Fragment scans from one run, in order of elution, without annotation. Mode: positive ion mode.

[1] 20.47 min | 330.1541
(313.2252 121)
(312.2266 217)
(311.2456 185)
(288.3195 69)
(272.9894 92)
(272.1387 134)
(270.1465 382)
(269.2563 115)
(268.3330 269)
(258.2057 172)
(254.0226 52)
(238.2617 71)
(213.1033 87)
(207.1344 271)
(199.1847 46)
(186.0963 999)
(145.1340 261)
(97.1192 46)

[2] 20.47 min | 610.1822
(415.0367 99)
(400.9845 168)
(355.0699 999)
(299.0616 94)
(285.0095 156)
(281.0510 230)
(266.9989 156)
(239.0950 60)
(221.0843 328)
(149.0448 123)
(147.0656 69)

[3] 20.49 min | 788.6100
(186.0251 91)
(185.0298 247)
(184.0615 999)

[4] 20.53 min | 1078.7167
(1061.3035 330)
(1060.5598 999)
(1056.1699 195)
(1042.4530 507)
(1039.8799 233)
(1020.3946 345)
(1018.3577 415)
(975.3284 165)
(963.5331 256)
(960.4345 273)
(946.7135 154)
(942.3276 222)
(934.5892 145)
(924.8054 246)
(895.7884 159)
(890.4913 154)
(832.6063 648)
(701.4600 315)

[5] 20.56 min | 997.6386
(640.4436 41)
(639.4374 999)
(401.2083 258)
(339.2888 221)
(309.2779 43)
(245.0936 138)

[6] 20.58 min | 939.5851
(639.4374 999)
(401.2084 408)
(339.2890 342)
(309.2784 95)
(245.0936 291)
(241.0622 41)
(189.0309 97)

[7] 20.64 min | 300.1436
(283.2864 999)
(282.2204 122)
(270.7035 63)

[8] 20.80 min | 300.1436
(300.1425 999)
(283.9874 51)
(283.1783 560)
(282.2083 195)
(270.2946 70)
(258.1036 27)
(256.8438 44)
(245.1820 30)
(244.1385 42)
(238.0667 110)
(227.2534 48)
(195.2222 23)
(168.1722 92)
(136.9703 32)

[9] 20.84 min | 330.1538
(313.2448 195)
(312.1713 282)
(311.3235 222)
(294.1044 54)
(272.1063 135)
(270.1801 578)
(269.2643 100)
(268.2923 248)
(258.1657 185)
(255.1734 54)
(254.2177 67)
(238.2755 80)
(237.2023 58)
(210.1723 51)
(207.0462 228)
(200.2005 48)
(186.0058 999)
(145.0972 455)

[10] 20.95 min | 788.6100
(186.0775 87)
(185.0767 240)
(184.0732 999)

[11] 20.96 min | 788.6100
(730.4930 44)
(729.5641 45)
(712.6253 43)
(186.0222 89)
(185.0092 286)
(184.0462 999)

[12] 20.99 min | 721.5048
(619.1628 227)
(607.3832 405)
(551.3243 341)
(495.2645 390)
(470.0538 248)
(453.0594 177)
(387.7486 159)
(291.2329 539)
(277.6932 195)
(247.2025 208)
(185.1103 189)
(185.0764 218)
(184.0728 999)
(173.1845 177)
(150.0274 153)

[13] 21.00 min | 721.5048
(705.3838 217)
(704.3746 803)
(703.4582 808)
(694.3716 180)
(688.4232 142)
(686.3989 205)
(685.5386 681)
(663.5492 999)
(662.8214 430)
(661.3898 594)
(636.2867 231)
(597.5681 195)
(596.6102 545)
(574.4366 246)
(469.3778 185)
(463.2721 167)
(283.3182 307)
(184.1113 541)

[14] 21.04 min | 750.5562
(186.0775 52)
(185.0766 172)
(184.0732 999)

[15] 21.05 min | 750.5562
(733.4714 62)
(663.5136 239)
(626.6607 87)
(185.0991 287)
(184.0328 999)

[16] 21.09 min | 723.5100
(706.5999 99)
(705.6050 128)
(664.5374 999)
(663.3859 473)
(608.4387 77)
(599.6121 64)

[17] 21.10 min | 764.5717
(102.1275 999)

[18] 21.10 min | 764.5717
(749.1430 91)
(748.4026 259)
(747.5195 501)
(746.4542 999)
(745.7570 268)
(736.2277 120)
(733.3321 93)
(729.5775 95)
(728.5182 135)
(721.6105 76)
(706.5652 163)
(704.4764 77)
(703.6693 125)
(663.4276 797)
(583.5270 110)
(519.4686 144)
(185.1100 144)
(184.1218 184)

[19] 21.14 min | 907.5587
(670.3367 80)
(669.3318 305)
(614.2728 123)
(613.2688 537)
(608.4167 271)
(607.4128 999)
(558.2098 52)
(557.2072 263)
(419.2563 200)
(369.1828 283)
(313.1201 178)
(181.0262 96)

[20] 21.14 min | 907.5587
(851.5186 282)
(669.3431 286)
(613.3423 111)
(607.4394 999)

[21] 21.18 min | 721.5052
(704.5485 43)
(685.4451 51)
(683.5336 50)
(663.4526 116)
(662.4119 52)
(661.1252 61)
(636.5652 66)
(596.4036 124)
(478.4114 63)
(369.2680 110)
(185.1913 135)
(184.1116 999)

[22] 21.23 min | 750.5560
(733.5879 169)
(732.7368 143)
(717.4191 76)
(715.7764 83)
(715.0508 103)
(707.4493 105)
(692.4208 144)
(691.5204 999)
(690.8718 69)
(689.4351 68)
(663.4722 259)
(626.4875 214)
(625.6266 279)
(609.5248 158)
(539.3877 77)
(493.3416 58)
(198.1491 120)
(184.1345 241)

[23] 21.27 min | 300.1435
(283.1771 863)
(282.2609 999)
(264.2463 75)
(255.2259 204)
(244.2231 127)
(242.0392 288)
(240.9618 145)
(240.0583 110)
(226.1706 125)
(223.2018 75)
(211.0450 82)
(210.1003 96)
(190.1930 98)
(171.0199 93)
(111.1304 211)

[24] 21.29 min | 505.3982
(505.3916 999)
(497.0536 483)
(490.3487 40)
(488.2841 209)
(487.4367 482)
(475.2746 55)
(447.3434 381)
(445.4573 53)
(438.4565 40)
(429.2751 41)
(407.4042 72)
(388.3251 58)
(387.0598 70)
(385.2314 39)
(355.8486 57)
(253.0085 70)
(235.1816 50)
(184.2040 70)

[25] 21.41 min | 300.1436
(300.1459 999)
(285.1884 32)
(283.2848 671)
(282.2990 767)
(269.8713 38)
(258.1388 34)
(241.2582 33)
(239.9363 42)
(167.9536 86)
(112.0033 54)
(95.9087 39)

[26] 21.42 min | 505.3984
(497.2490 999)
(496.3109 293)
(488.2862 443)
(487.3639 835)
(486.4545 104)
(470.6531 122)
(469.1909 129)
(461.0655 146)
(459.3067 90)
(448.3433 90)
(447.1880 171)
(446.3344 138)
(445.4477 178)
(413.2308 83)
(401.2299 99)
(374.4011 82)
(311.2880 118)
(253.0087 150)

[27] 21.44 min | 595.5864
(577.5428 145)
(559.4864 61)
(558.4434 67)
(537.4758 999)

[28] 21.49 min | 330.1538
(313.1487 214)
(312.1799 394)
(311.3329 461)
(295.3373 76)
(272.0793 111)
(270.1938 685)
(268.2663 388)
(258.1215 294)
(256.1829 212)
(255.2606 142)
(238.2527 58)
(237.2281 59)
(220.1795 93)
(206.9829 441)
(186.0299 999)
(145.1419 394)
(143.0896 69)
(130.0327 70)

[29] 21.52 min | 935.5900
(670.3369 80)
(669.3320 272)
(636.4478 298)
(635.4439 999)
(614.2736 142)
(613.2698 557)
(558.2101 67)
(557.2075 316)
(447.2875 230)
(370.1862 49)
(369.1829 327)
(313.1202 245)
(283.1096 43)
(181.0262 131)

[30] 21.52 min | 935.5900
(879.4405 306)
(669.2688 291)
(635.4279 999)
(613.2416 118)

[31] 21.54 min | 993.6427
(993.6438 515)
(976.6347 43)
(975.6814 147)
(974.7959 68)
(957.4762 87)
(936.6469 94)
(935.5546 999)
(934.5616 469)
(933.6217 101)
(908.6761 43)
(878.4969 84)
(877.4822 59)
(635.4727 62)

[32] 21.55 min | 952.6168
(918.3810 486)
(918.1653 608)
(865.8510 544)
(667.4758 626)
(652.4548 999)
(621.4423 529)
(552.4238 540)
(439.3678 498)
(335.8693 544)
(329.1455 520)
(283.0764 517)
(257.2322 522)
(183.7887 429)
(173.8752 501)
(163.0770 540)
(146.9808 598)

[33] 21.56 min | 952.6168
(935.5246 999)
(934.4869 267)
(921.6104 68)
(917.6519 68)
(916.4070 88)
(914.2921 54)
(895.4333 62)
(894.5312 113)
(893.4744 102)
(892.4792 62)
(872.6369 70)
(845.7137 75)
(836.5909 49)
(834.6429 51)
(822.5319 59)
(820.5504 57)
(667.4337 262)
(652.4941 356)

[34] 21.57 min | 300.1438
(283.2079 999)
(282.3393 313)
(259.1063 120)
(254.7365 101)
(241.9629 80)
(241.1319 228)
(240.2370 67)
(228.2819 72)
(226.0457 89)
(213.2115 121)
(163.0733 52)
(106.0087 116)

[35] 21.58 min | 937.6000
(671.3386 207)
(670.3350 275)
(637.4500 921)
(636.4464 999)
(635.4431 341)
(615.2754 354)
(614.2720 575)
(613.2681 261)
(559.2117 130)
(558.2094 265)
(557.2067 174)
(448.2905 180)
(447.2867 152)
(370.1857 228)
(369.1824 259)
(314.1234 136)
(313.1197 203)
(181.0260 168)

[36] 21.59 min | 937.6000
(881.4868 178)
(880.5269 213)
(671.3014 101)
(670.3294 217)
(669.3289 106)
(637.3428 487)
(636.4258 999)
(635.5207 362)
(614.2380 83)
(613.2690 48)

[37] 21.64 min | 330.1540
(330.1552 999)
(258.0976 23)
(186.0580 215)
(145.1043 131)

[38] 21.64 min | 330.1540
(313.2183 162)
(312.2335 410)
(311.2890 296)
(298.2839 62)
(289.1420 56)
(272.3072 67)
(271.1136 97)
(270.2735 640)
(269.2490 125)
(268.2953 434)
(258.1060 248)
(255.7598 169)
(238.9370 56)
(215.2007 51)
(207.2099 273)
(186.1189 999)
(143.1358 75)
(121.1147 57)

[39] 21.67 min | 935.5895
(669.3311 264)
(635.4430 999)
(613.2684 512)
(557.2064 255)
(447.2866 175)
(369.1823 253)
(313.1197 163)
(181.0260 77)

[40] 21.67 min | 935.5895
(879.4902 255)
(669.3013 243)
(635.3975 999)
(613.2357 88)

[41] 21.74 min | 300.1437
(283.2885 999)
(282.2370 846)
(272.1212 63)
(258.9720 41)
(258.0968 61)
(244.1693 63)
(240.0387 209)
(226.1222 49)
(223.2098 64)
(210.1879 95)
(168.1935 105)
(153.1044 100)

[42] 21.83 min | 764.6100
(186.0164 86)
(185.0049 261)
(184.0118 999)

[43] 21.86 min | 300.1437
(294.1345 46)
(283.3365 655)
(282.2437 999)
(256.2783 66)
(254.1268 248)
(239.9462 219)
(226.1727 75)
(225.2729 126)
(221.2642 70)
(209.9505 50)
(183.1526 432)
(168.0782 49)

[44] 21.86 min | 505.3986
(483.2585 262)
(470.0040 234)
(447.2834 999)
(294.2542 301)
(242.1919 336)
(227.8131 295)
(163.0155 340)

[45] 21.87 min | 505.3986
(499.0656 126)
(497.1841 999)
(488.5798 398)
(487.5300 521)
(486.8190 264)
(470.4086 138)
(469.4325 147)
(463.1619 100)
(462.2347 153)
(447.3350 818)
(446.5315 131)
(445.5133 212)
(389.3854 92)
(295.2501 102)
(294.2210 135)
(267.0666 133)
(253.0278 268)
(137.1193 114)

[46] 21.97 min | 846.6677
(751.5212 54)
(599.2777 51)
(506.3589 432)
(505.7174 47)
(504.3446 999)
(489.2248 54)
(457.2520 46)
(359.7689 49)
(311.2254 49)
(283.2728 57)
(277.9637 79)
(275.9667 47)
(236.9798 55)
(184.0732 291)
(146.9809 75)
(144.0497 49)
(112.8857 53)
(94.8864 44)

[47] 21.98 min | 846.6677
(846.6607 387)
(829.7340 52)
(828.8854 96)
(812.6884 85)
(811.6403 246)
(810.6709 326)
(788.7656 800)
(787.6179 198)
(786.6360 67)
(506.4388 351)
(504.4235 999)

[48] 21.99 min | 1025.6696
(668.4730 217)
(667.4692 999)
(401.2084 246)
(367.3204 189)
(337.3102 41)
(245.0934 125)

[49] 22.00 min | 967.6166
(667.4695 999)
(401.2086 441)
(367.3206 362)
(337.3101 95)
(245.0937 332)
(241.0624 51)
(189.0310 114)

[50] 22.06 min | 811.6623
(793.6598 246)
(752.5350 802)
(751.5762 392)
(628.5535 127)
(627.5886 72)
(184.0767 999)

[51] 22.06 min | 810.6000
(810.5967 482)
(751.5235 707)
(627.5312 999)
(605.5501 390)
(146.9816 682)

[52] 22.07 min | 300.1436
(284.9979 62)
(283.1924 280)
(282.3362 999)
(242.1311 102)
(239.1973 40)
(224.2833 100)
(206.1920 81)
(205.1319 45)
(180.0212 50)
(170.2061 77)
(156.0986 66)
(147.0065 45)
(113.1273 66)
(103.0336 52)

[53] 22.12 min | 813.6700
(796.5235 111)
(795.6061 293)
(754.4943 45)
(186.0203 87)
(185.0167 248)
(184.0440 999)

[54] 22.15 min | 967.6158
(667.4695 999)
(401.2085 538)
(367.3206 407)
(337.3101 118)
(301.1560 47)
(245.0936 414)
(241.0622 63)
(189.0310 156)

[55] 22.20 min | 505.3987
(497.0450 999)
(495.9629 77)
(488.3225 490)
(487.3332 825)
(478.2177 132)
(477.3907 138)
(473.2594 78)
(470.2997 150)
(469.3043 135)
(447.9834 98)
(447.2914 195)
(445.1453 179)
(387.2826 124)
(385.2558 93)
(294.2896 92)
(252.9723 210)
(238.1723 131)
(176.1755 97)

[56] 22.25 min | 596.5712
(579.4971 999)
(578.5081 615)
(577.4971 322)
(561.3821 287)
(560.1956 132)
(558.6399 97)
(553.5041 93)
(539.9819 123)
(538.6400 573)
(537.5300 223)
(523.4125 334)
(467.3444 287)
(447.2751 180)
(386.3650 198)
(385.3970 94)
(368.4511 120)
(355.3915 108)
(312.3035 120)

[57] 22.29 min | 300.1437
(300.1466 563)
(283.1858 999)
(282.1615 225)
(240.0513 76)

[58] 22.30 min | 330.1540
(313.2575 353)
(312.2549 999)
(311.2803 455)
(293.9560 98)
(289.0240 80)
(288.1797 164)
(283.2930 67)
(272.2131 316)
(270.3382 497)
(258.2187 139)
(255.2889 84)
(254.1434 60)
(245.2984 84)
(207.2269 393)
(186.0489 793)
(171.0107 76)
(145.0335 313)
(73.0940 76)

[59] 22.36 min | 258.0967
(241.0415 764)
(240.1198 999)
(239.1443 346)
(227.1617 142)
(222.0062 184)
(212.1742 346)
(201.0735 330)
(199.9413 107)
(198.0264 456)
(186.0165 134)
(158.2078 247)
(153.1543 163)
(150.9657 105)
(148.1543 119)
(138.9663 187)
(104.1391 153)
(90.0625 182)
(81.0781 108)

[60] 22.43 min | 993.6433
(935.5912 77)
(670.3373 92)
(669.3304 404)
(636.4462 258)
(635.4427 999)
(614.2721 85)
(613.2680 425)
(557.2059 101)
(447.2866 52)
(369.1824 67)
(313.1187 44)

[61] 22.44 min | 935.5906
(670.3364 76)
(669.3318 282)
(636.4475 287)
(635.4437 999)
(614.2734 124)
(613.2695 545)
(558.2098 56)
(557.2072 283)
(447.2872 201)
(369.1827 304)
(313.1201 207)
(181.0262 108)

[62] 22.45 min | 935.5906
(879.4780 260)
(669.2970 263)
(635.4316 999)
(613.2518 106)

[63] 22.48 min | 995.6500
(937.5951 67)
(936.5984 65)
(880.5355 55)
(671.3379 131)
(670.3347 371)
(669.3295 231)
(637.4492 415)
(636.4458 999)
(635.4426 495)
(615.2751 130)
(614.2716 370)
(613.2672 285)
(558.2112 93)
(557.2057 99)
(448.2928 60)
(447.2868 52)
(370.1862 68)
(369.1830 117)

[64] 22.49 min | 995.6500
(937.5082 330)
(936.5802 999)
(935.6110 125)

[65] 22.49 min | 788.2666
(311.0983 47)
(237.0793 999)
(184.0733 383)

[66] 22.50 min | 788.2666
(607.0821 48)
(533.0944 46)
(459.1495 54)
(445.0266 78)
(429.0410 48)
(385.0546 59)
(371.0282 128)
(354.9846 74)
(311.0660 137)
(237.0313 999)
(207.0116 68)
(184.0337 228)

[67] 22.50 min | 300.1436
(283.2554 999)
(272.1591 64)
(271.2633 116)
(263.8795 122)
(258.0737 291)
(254.1899 117)
(242.1481 113)
(240.1260 752)
(236.1425 175)
(218.9540 83)
(216.1877 69)
(208.1931 62)
(167.9534 89)
(114.1404 103)
(101.0370 209)

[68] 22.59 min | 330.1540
(313.2267 195)
(312.1752 999)
(311.2945 408)
(288.2383 113)
(274.0692 115)
(272.0056 94)
(270.2572 796)
(269.3020 203)
(268.2804 736)
(262.0490 137)
(258.1676 264)
(256.2621 175)
(255.2612 216)
(237.2471 253)
(207.0991 246)
(186.0801 878)
(145.0796 495)
(135.0542 107)

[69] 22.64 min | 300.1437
(283.1561 999)
(282.2858 207)
(268.1673 110)
(247.7580 43)
(242.1925 135)
(241.1916 175)
(240.0518 231)
(228.2059 45)
(106.0556 105)
(72.0069 51)

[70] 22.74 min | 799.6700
(781.5919 192)
(184.0245 999)

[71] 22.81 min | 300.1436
(285.1748 47)
(283.2501 400)
(282.2772 999)
(168.0656 59)
(123.1571 65)

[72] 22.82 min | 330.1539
(320.7014 83)
(313.2745 190)
(312.3047 571)
(311.2094 330)
(273.0691 100)
(272.1013 133)
(271.2007 103)
(270.2100 583)
(269.2815 177)
(268.2719 349)
(258.0845 189)
(256.3093 105)
(238.2814 161)
(237.1529 86)
(207.0753 240)
(186.0029 999)
(171.0982 102)
(145.1211 309)

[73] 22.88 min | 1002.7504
(984.7017 154)
(983.7034 257)
(651.5288 40)
(650.5182 43)
(282.2796 100)
(263.2561 90)
(262.2531 186)
(254.2476 999)

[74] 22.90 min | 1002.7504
(985.7886 58)
(984.7507 70)
(983.7416 66)
(749.5428 88)
(748.5591 53)
(651.5293 252)
(611.6067 54)
(282.2607 124)
(254.2229 999)

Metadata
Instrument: LTQ Velos ETD
This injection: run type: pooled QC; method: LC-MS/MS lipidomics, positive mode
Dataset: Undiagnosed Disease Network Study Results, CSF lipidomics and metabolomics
